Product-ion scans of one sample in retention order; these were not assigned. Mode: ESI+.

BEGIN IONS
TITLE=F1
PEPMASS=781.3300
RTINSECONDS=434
723.276 100
667.213 38
367.064 33
437.143 24
423.124 11
245.093 5
591.923 5
475.279 5
281.833 5
501.830 5
611.151 5
590.194 5
193.968 4
135.985 4
END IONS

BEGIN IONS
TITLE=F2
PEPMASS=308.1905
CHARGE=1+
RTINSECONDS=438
267.139 100
290.257 87
176.048 24
218.122 20
171.163 19
129.062 15
285.054 15
272.213 12
168.195 8
291.204 7
102.129 4
END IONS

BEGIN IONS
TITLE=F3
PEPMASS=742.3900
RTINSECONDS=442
655.319 100
742.387 91
599.256 34
543.193 5
END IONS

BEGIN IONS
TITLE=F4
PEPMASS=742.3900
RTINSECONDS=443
655.299 100
656.301 12
599.313 6
END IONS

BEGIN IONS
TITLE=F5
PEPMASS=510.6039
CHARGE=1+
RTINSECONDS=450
192.096 100
210.129 73
163.117 48
191.090 40
193.102 35
164.124 32
162.111 9
133.085 6
134.091 5
END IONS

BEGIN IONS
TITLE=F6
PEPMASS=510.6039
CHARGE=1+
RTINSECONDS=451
210.117 100
491.655 38
192.096 36
191.096 18
193.091 14
163.117 14
211.111 7
209.162 6
493.487 5
END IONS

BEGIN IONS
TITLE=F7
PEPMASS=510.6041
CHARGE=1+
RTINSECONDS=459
192.097 100
210.130 71
163.118 47
191.090 39
193.103 35
164.124 31
162.111 9
133.085 5
134.091 4
END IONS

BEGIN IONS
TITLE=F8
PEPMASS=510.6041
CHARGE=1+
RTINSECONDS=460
210.107 100
492.602 65
192.093 33
191.094 16
493.390 15
193.094 12
163.120 12
211.090 7
END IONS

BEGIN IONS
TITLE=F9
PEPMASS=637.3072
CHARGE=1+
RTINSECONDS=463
581.764 100
581.134 65
525.863 17
END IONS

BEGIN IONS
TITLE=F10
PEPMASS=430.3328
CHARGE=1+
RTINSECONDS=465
412.267 100
220.109 57
294.244 17
END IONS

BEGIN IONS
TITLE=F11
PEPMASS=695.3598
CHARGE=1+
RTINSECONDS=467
686.875 100
686.217 56
656.731 7
659.162 6
375.052 6
END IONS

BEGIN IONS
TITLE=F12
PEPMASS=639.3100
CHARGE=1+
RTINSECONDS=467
583.251 100
527.188 31
582.248 26
526.185 16
639.315 15
394.091 8
395.093 7
393.088 5
END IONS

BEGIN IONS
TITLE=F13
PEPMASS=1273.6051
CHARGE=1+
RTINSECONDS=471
581.244 100
525.183 25
637.307 22
393.088 8
337.023 7
469.112 6
END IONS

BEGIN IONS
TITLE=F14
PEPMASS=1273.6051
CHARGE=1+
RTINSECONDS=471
637.331 100
581.269 36
525.202 11
END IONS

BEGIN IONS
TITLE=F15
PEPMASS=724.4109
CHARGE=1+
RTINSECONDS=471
638.349 100
637.354 93
706.568 92
675.568 53
668.288 38
367.963 26
694.479 25
679.479 24
707.792 23
636.683 23
680.620 20
481.564 20
283.234 20
491.343 19
END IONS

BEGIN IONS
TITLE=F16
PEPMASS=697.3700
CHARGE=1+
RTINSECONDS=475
637.306 100
659.309 49
660.404 14
688.335 10
638.336 9
688.976 9
625.963 8
END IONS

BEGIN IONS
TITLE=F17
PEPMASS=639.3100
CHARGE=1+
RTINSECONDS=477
583.251 100
527.187 31
582.248 24
639.314 14
526.185 14
395.092 7
394.091 7
393.088 5
END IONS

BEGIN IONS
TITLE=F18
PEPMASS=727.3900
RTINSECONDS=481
669.334 100
613.271 41
727.386 22
670.339 18
369.184 15
614.275 7
557.209 6
END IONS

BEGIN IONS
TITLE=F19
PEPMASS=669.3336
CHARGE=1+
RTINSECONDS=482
369.185 100
613.272 73
557.209 51
313.122 34
669.336 28
181.027 24
614.276 18
370.188 14
283.111 14
558.212 10
245.095 9
501.147 4
189.032 4
END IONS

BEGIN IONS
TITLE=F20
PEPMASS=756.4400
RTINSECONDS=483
669.335 100
613.271 44
369.185 15
756.440 15
END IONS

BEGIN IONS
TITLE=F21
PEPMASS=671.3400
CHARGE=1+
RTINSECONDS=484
370.187 100
614.275 87
369.184 70
615.277 67
558.212 58
559.215 36
371.190 35
671.341 33
181.027 32
313.121 31
314.125 29
557.209 15
283.110 13
284.114 10
END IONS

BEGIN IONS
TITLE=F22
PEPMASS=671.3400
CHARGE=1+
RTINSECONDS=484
614.283 100
615.142 21
558.300 5
370.288 5
END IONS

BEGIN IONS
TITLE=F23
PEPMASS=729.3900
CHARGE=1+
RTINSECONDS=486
670.373 100
669.464 21
671.336 20
END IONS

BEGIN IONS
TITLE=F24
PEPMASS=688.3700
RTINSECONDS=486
184.073 100
342.215 50
232.821 47
417.183 46
274.750 41
END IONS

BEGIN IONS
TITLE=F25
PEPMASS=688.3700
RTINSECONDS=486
671.450 100
670.560 7
END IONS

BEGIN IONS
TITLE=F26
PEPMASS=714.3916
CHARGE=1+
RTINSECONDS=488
669.334 100
613.271 95
369.184 48
557.208 28
313.121 10
END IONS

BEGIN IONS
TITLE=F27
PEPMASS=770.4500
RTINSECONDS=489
669.298 100
END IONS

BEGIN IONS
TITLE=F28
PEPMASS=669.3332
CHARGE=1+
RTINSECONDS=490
613.271 100
369.184 100
557.208 57
669.335 47
313.121 31
181.027 18
283.110 11
245.095 7
501.146 4
END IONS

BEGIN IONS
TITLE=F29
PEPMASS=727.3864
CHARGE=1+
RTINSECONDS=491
669.334 100
613.271 76
369.184 34
557.207 17
727.387 8
315.952 5
319.085 5
350.316 5
235.074 5
274.814 5
405.122 5
331.872 5
235.971 5
235.839 5
END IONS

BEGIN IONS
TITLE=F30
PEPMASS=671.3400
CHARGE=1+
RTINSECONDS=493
370.187 100
615.277 98
614.275 94
369.184 70
558.212 59
671.340 55
559.214 45
371.190 42
181.027 26
313.121 24
314.125 24
557.209 15
283.110 12
613.271 10
END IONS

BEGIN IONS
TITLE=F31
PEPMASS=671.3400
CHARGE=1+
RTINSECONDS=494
614.428 100
615.294 74
613.444 12
370.208 6
558.274 5
369.208 4
559.250 4
END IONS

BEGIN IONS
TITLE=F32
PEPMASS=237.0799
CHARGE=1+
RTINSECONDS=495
219.188 100
104.095 16
179.130 15
191.180 9
177.218 9
163.202 5
135.152 5
181.234 5
END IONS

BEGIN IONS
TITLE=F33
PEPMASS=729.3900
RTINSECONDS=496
670.371 100
671.331 51
669.349 14
END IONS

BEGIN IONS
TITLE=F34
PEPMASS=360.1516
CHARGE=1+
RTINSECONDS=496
343.251 100
311.133 45
342.398 20
325.251 13
296.945 10
300.195 9
341.201 8
324.198 6
150.151 6
237.190 6
303.128 5
332.279 5
290.243 5
143.040 4
END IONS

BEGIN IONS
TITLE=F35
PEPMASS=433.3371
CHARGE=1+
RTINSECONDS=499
205.106 100
206.112 97
163.117 61
223.139 59
373.316 21
162.111 18
133.109 10
191.112 8
204.100 6
372.310 6
END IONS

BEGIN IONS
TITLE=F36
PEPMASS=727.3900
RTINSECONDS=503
427.189 100
671.277 47
669.334 37
613.271 17
371.126 16
615.213 16
239.033 9
END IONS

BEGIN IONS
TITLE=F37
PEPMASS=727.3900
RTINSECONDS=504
669.371 100
671.319 72
427.185 31
709.458 6
667.360 5
668.752 4
END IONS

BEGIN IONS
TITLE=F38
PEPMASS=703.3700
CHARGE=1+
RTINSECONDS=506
402.214 100
401.211 70
245.095 46
403.216 30
241.064 26
246.098 25
189.032 21
242.067 14
190.035 6
247.100 4
END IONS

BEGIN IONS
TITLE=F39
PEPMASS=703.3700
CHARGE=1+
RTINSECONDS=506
401.436 100
402.185 86
403.047 12
646.302 9
245.132 4
END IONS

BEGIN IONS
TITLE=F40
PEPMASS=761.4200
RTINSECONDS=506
402.213 100
401.210 77
702.363 44
403.216 27
703.368 24
245.095 14
241.064 9
246.097 7
END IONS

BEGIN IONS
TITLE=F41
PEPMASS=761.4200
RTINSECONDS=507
702.384 100
703.322 16
701.538 12
END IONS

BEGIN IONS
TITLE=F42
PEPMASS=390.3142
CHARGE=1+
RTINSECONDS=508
336.346 100
354.343 51
372.285 36
END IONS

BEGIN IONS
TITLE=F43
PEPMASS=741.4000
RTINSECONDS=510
683.368 100
END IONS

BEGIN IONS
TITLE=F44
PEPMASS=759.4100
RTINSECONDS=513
401.210 100
701.360 35
245.094 12
241.064 6
371.201 5
END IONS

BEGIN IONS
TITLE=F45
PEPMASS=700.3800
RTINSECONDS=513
401.210 100
245.094 26
241.065 15
528.600 6
632.094 6
577.660 6
314.659 6
570.372 5
651.349 5
550.976 5
251.074 5
107.934 4
END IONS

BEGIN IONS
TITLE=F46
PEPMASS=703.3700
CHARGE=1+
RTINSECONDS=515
402.213 100
403.216 75
401.210 60
245.094 54
246.098 35
189.031 25
241.064 24
242.066 18
247.099 13
190.035 11
703.373 8
243.068 7
END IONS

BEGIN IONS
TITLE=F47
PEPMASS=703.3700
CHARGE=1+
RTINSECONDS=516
402.190 100
401.230 67
403.151 53
647.264 7
646.266 6
245.059 4
END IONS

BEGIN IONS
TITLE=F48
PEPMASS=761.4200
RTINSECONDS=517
703.395 100
702.442 94
743.531 18
701.379 14
744.632 8
543.104 6
704.067 4
END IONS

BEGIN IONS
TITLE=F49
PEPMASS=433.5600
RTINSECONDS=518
133.084 100
114.067 5
END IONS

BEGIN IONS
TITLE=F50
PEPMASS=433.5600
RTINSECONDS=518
133.113 100
114.122 5
END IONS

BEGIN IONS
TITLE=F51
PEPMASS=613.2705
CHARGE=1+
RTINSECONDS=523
313.121 100
557.208 84
613.272 36
369.184 29
283.111 13
245.095 9
501.147 9
181.027 8
227.048 5
189.032 5
END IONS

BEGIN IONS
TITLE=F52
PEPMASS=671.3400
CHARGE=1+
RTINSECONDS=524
614.275 100
370.187 83
369.184 61
615.277 53
558.212 51
671.340 30
559.215 24
371.190 24
181.027 23
313.121 23
314.125 22
557.208 15
613.270 13
283.110 11
END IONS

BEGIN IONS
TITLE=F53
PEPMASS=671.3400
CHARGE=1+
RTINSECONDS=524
614.331 100
615.157 37
613.623 20
370.216 5
558.236 5
671.337 4
369.214 4
END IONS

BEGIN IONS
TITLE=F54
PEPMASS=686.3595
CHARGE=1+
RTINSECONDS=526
669.535 100
668.581 24
651.543 8
630.359 8
653.704 7
377.339 7
601.683 7
609.475 7
627.365 7
431.420 6
331.197 6
430.103 6
626.368 6
482.056 6
END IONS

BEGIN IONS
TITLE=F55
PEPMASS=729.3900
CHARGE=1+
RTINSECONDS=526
671.423 100
670.432 74
669.410 62
614.408 7
613.615 5
711.722 5
267.064 4
710.931 4
END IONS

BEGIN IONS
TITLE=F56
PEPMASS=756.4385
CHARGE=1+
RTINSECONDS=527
669.352 100
713.538 12
613.276 8
738.601 7
707.438 5
737.670 5
730.641 5
747.314 5
725.995 5
696.315 4
END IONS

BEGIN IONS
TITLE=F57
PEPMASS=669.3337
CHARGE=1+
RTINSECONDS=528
369.184 100
613.271 90
557.208 55
669.335 39
313.121 32
181.027 18
283.110 12
245.095 8
501.145 4
END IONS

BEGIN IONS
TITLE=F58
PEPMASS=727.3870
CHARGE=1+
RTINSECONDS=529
669.346 100
667.311 16
407.198 8
709.296 8
479.170 8
503.855 7
639.484 7
387.285 5
450.419 4
END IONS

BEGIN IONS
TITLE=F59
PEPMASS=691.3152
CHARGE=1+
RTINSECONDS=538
673.556 100
631.399 61
674.560 52
633.491 51
672.941 39
647.083 25
603.419 22
659.476 20
END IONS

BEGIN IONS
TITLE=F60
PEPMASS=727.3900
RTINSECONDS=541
669.328 100
727.385 63
709.458 20
667.426 18
642.180 8
710.451 6
651.453 5
END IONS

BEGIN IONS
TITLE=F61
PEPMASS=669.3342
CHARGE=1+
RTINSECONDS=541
369.184 100
613.271 78
557.208 50
313.121 31
669.329 27
181.027 23
283.110 12
245.095 11
385.215 5
189.032 5
END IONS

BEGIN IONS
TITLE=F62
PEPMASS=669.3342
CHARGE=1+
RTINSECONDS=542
613.259 100
369.172 10
557.306 6
END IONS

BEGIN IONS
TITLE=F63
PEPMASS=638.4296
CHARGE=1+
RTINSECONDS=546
582.292 100
354.192 73
353.189 60
526.231 20
581.286 17
582.211 16
165.032 15
297.126 9
526.164 8
525.226 8
298.130 7
241.064 6
END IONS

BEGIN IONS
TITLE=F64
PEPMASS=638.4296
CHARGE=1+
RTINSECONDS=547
582.277 100
581.419 17
354.158 5
353.159 4
END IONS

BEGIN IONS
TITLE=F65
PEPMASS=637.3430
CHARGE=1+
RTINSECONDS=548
637.345 100
353.189 99
581.287 91
525.226 23
165.032 14
297.126 12
241.064 8
525.160 7
393.088 5
END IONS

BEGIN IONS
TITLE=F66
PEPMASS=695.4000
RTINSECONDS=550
637.344 100
695.396 51
581.281 16
353.190 6
END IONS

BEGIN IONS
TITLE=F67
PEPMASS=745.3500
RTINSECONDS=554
727.502 100
702.509 80
728.549 65
701.566 46
685.562 23
686.649 19
660.263 14
726.319 14
687.459 14
684.820 10
689.370 9
700.021 8
706.931 8
713.540 7
END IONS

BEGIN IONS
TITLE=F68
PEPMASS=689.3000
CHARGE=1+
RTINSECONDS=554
633.236 100
577.173 90
389.148 70
333.085 29
200.990 24
689.300 20
521.110 19
576.179 12
632.242 12
388.154 12
387.151 8
198.993 7
331.088 5
332.091 5
END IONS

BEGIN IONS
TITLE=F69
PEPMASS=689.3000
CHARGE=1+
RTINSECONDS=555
633.227 100
632.529 51
631.770 10
577.221 5
END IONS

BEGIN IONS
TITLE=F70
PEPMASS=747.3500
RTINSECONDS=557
730.499 100
729.681 69
687.428 66
688.322 33
689.412 20
739.094 20
632.339 18
469.340 17
670.523 16
728.653 16
703.174 15
613.316 13
377.795 13
661.584 13
END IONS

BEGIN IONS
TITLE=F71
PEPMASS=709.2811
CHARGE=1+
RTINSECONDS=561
709.282 100
651.323 21
463.166 1
END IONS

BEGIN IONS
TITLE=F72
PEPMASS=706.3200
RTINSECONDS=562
184.073 100
657.836 99
698.197 85
458.833 82
201.879 75
106.073 74
266.971 74
381.100 72
435.790 70
219.778 70
230.902 70
359.140 68
132.962 68
178.031 63
END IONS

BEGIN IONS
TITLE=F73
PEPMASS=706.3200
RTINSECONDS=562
689.376 100
688.501 18
646.395 12
621.318 12
671.528 11
576.242 10
644.125 10
662.867 9
630.582 8
577.480 7
546.384 6
645.399 6
632.192 6
633.219 6
END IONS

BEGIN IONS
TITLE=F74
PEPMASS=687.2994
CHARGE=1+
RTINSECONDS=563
631.238 100
575.175 81
387.150 70
331.087 25
687.301 23
198.993 22
519.112 15
END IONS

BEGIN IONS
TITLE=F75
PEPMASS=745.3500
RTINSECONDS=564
727.611 100
728.689 41
685.238 31
660.503 9
687.557 6
701.073 5
686.477 5
671.528 5
706.736 5
477.457 4
709.412 4
END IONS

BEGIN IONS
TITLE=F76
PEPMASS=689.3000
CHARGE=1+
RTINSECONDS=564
633.236 100
577.173 86
389.148 70
333.084 33
200.990 24
632.241 21
689.300 20
576.178 18
521.109 18
388.154 14
387.150 13
198.993 11
331.087 7
332.090 6
END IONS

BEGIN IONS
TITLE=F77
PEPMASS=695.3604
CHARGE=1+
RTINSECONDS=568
184.074 100
637.307 39
185.078 16
457.195 10
END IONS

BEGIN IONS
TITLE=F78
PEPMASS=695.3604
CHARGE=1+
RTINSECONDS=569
184.052 100
677.311 36
635.417 32
637.475 19
621.396 10
365.111 8
678.452 8
457.262 7
651.438 7
659.436 7
609.644 7
185.079 6
610.358 6
565.448 6
END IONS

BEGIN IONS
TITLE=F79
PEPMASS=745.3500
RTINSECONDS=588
727.589 100
687.345 73
728.578 56
END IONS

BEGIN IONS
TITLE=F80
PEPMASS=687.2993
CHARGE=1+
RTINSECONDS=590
632.242 100
633.236 76
576.179 72
387.151 70
631.239 61
575.176 60
577.173 59
388.155 48
389.148 45
198.993 33
331.088 30
333.085 16
332.091 14
519.113 14
END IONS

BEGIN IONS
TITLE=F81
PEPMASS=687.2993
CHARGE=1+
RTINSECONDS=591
632.160 100
631.323 58
576.649 31
END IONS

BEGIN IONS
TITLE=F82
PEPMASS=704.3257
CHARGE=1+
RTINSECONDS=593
631.237 100
575.173 51
687.300 47
387.150 36
331.087 12
198.992 9
133.086 6
519.106 6
644.513 4
504.974 4
END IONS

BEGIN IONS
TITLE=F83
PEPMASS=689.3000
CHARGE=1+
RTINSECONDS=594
633.236 100
577.172 74
389.148 57
632.241 30
576.178 24
689.300 23
333.084 20
388.154 17
200.990 16
521.110 13
387.150 13
198.993 9
575.176 6
331.087 6
END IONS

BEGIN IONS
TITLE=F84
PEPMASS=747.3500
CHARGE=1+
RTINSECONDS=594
689.278 100
688.334 56
687.354 27
END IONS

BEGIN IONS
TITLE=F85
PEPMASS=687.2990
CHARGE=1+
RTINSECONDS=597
631.237 100
575.175 77
387.150 65
331.087 22
687.301 22
198.993 19
519.112 14
END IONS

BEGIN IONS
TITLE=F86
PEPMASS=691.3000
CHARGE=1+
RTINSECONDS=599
634.338 100
635.184 56
633.450 15
578.239 4
END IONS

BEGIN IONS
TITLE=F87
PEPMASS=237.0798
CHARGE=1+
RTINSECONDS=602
219.127 100
104.094 32
179.169 23
177.192 18
137.122 13
201.241 12
195.143 11
123.162 11
209.219 10
220.267 9
196.040 5
163.187 4
END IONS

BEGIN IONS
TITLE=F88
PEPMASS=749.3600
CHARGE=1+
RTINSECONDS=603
690.344 100
689.374 55
691.413 44
731.439 10
740.343 8
732.543 6
705.273 5
713.368 5
665.076 5
619.413 4
686.315 4
730.547 4
END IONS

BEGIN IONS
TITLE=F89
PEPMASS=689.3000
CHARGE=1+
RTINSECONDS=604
633.235 100
577.172 78
389.147 59
632.241 27
689.299 24
576.178 21
333.084 21
200.990 18
388.154 16
521.109 14
387.150 12
198.993 8
332.090 5
331.087 5
END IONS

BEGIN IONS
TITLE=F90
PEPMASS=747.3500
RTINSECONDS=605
689.331 100
688.420 47
729.563 34
687.217 16
739.215 10
730.529 7
618.431 6
506.174 6
690.080 6
547.520 5
617.398 5
425.428 4
END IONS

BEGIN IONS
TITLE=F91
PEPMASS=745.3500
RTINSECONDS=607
687.328 100
727.615 53
728.595 29
726.913 15
685.317 14
660.186 7
END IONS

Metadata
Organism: Homo sapiens
MS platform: LTQ Velos ETD
Clinical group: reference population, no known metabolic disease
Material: cerebrospinal fluid
Method: LC-MS/MS lipidomics, positive mode
Project: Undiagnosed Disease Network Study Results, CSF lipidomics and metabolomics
